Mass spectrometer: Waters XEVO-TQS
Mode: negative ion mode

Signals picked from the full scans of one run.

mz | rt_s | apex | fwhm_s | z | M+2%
115.232 | 481 | 1.9e7 | 18 | - | -
205.567 | 481 | 1.8e7 | 18 | - | -
114.464 | 481 | 1.8e7 | 16 | - | -
236.873 | 481 | 1.7e7 | 11 | - | -
236.937 | 481 | 1.7e7 | 13 | - | -
237.193 | 481 | 1.7e7 | 18 | - | -
206.079 | 481 | 1.7e7 | 16 | - | -
205.503 | 481 | 1.6e7 | 13 | - | -
203.454 | 481 | 1.6e7 | 13 | - | -
236.809 | 481 | 1.6e7 | 11 | - | -
236.745 | 481 | 1.5e7 | 11 | - | -
203.390 | 481 | 1.5e7 | 13 | - | -
205.439 | 481 | 1.5e7 | 13 | - | -
236.681 | 481 | 1.5e7 | 8 | - | -
177.206 | 481 | 1.4e7 | 13 | - | -
176.502 | 481 | 1.4e7 | 11 | - | -
176.438 | 481 | 1.4e7 | 11 | - | -
79.314 | 481 | 1.4e7 | 11 | - | -
205.375 | 481 | 1.3e7 | 16 | - | -
114.400 | 481 | 1.3e7 | 13 | - | -
236.617 | 481 | 1.3e7 | 13 | - | -
206.143 | 481 | 1.3e7 | 16 | - | -
214.914 | 481 | 1.3e7 | 13 | - | -
203.582 | 483 | 2.6e7 | 13 | - | -
204.159 | 483 | 1.5e7 | 13 | - | -
203.326 | 483 | 1.5e7 | 13 | - | -
212.865 | 483 | 1.3e7 | 13 | - | -
196.860 | 494 | 8.5e7 | 11 | - | -
197.052 | 494 | 8.2e7 | 11 | - | -
196.796 | 494 | 8.2e7 | 11 | - | -
196.924 | 494 | 8.0e7 | 11 | - | -
196.732 | 494 | 7.5e7 | 13 | - | -
197.116 | 494 | 7.5e7 | 11 | - | -
196.988 | 494 | 7.3e7 | 11 | - | -
197.180 | 494 | 6.9e7 | 11 | - | -
196.604 | 494 | 6.6e7 | 11 | - | -
196.668 | 494 | 6.3e7 | 11 | - | -
197.244 | 494 | 6.2e7 | 11 | - | -
196.540 | 494 | 5.9e7 | 11 | - | -
196.476 | 494 | 4.8e7 | 13 | - | -
196.412 | 494 | 3.2e7 | 11 | - | -
196.348 | 494 | 1.3e7 | 8 | - | -
190.906 | 499 | 6.1e7 | 13 | - | -
190.842 | 499 | 6.0e7 | 13 | - | -
190.970 | 499 | 5.8e7 | 13 | - | -
191.034 | 499 | 5.5e7 | 13 | - | -
191.162 | 499 | 5.3e7 | 13 | - | -
190.778 | 499 | 5.0e7 | 13 | - | -
191.226 | 499 | 5.0e7 | 13 | - | -
190.714 | 499 | 4.6e7 | 13 | - | -
190.650 | 499 | 4.0e7 | 13 | - | -
191.290 | 499 | 3.2e7 | 13 | - | -
190.522 | 499 | 3.1e7 | 13 | - | -
190.458 | 499 | 2.7e7 | 13 | - | -
191.354 | 499 | 2.6e7 | 13 | - | -
191.098 | 502 | 5.8e7 | 13 | - | -
190.586 | 502 | 3.9e7 | 13 | - | -
265.105 | 510 | 3.9e7 | 13 | - | -
311.454 | 663 | 1.5e7 | 206 | - | -
